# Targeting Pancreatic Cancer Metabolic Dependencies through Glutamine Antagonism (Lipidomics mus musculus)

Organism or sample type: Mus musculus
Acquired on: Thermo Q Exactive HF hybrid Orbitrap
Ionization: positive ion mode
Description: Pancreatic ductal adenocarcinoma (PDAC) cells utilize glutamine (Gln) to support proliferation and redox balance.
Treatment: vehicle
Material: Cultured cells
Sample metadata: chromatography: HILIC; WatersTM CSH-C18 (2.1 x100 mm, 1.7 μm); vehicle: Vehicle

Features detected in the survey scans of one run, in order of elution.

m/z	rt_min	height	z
822.7910	17.62	1.7e4	-
837.6946	17.62	1.5e4	-
1138.3219	17.64	8.7e4	2
912.6652	17.64	1.8e4	-
937.7968	17.66	1.5e5	1
901.7256	17.66	3.1e4	-
875.7095	17.66	3.0e4	1
700.6271	17.66	2.4e4	-
741.6542	17.66	2.1e4	-
1914.5091	17.66	1.7e4	-
911.7814	17.68	1.3e5	1
384.2225	17.68	8.4e4	-
852.7436	17.68	6.3e4	1
858.7546	17.68	5.7e4	-
893.7707	17.68	3.7e4	1
434.3112	17.68	2.8e4	-
878.7593	17.68	2.8e4	1
908.7703	17.68	2.4e4	-
750.6972	17.68	2.2e4	-
826.7286	17.68	2.1e4	-
776.7128	17.68	1.9e4	-
1872.4834	17.68	1.9e4	1
1000.7122	17.68	1.7e4	-
919.7866	17.68	1.6e4	-
954.8485	17.68	1.5e4	-
1495.4691	17.71	2.0e5	1
420.2958	17.71	1.6e4	-
593.9422	17.71	1.5e4	-
356.1522	17.71	1.4e4	-
468.3167	17.71	1.4e4	-
817.7398	17.71	1.4e4	-
432.2380	17.74	1.4e4	-
930.8482	17.76	1.7e5	1
809.7342	17.76	1.6e5	1
799.6785	17.76	1.4e5	1
864.8010	17.76	1.3e5	-
878.8172	17.76	1.1e5	1
876.8022	17.76	3.8e4	1
902.8170	17.76	3.7e4	1
549.4877	17.76	3.2e4	-
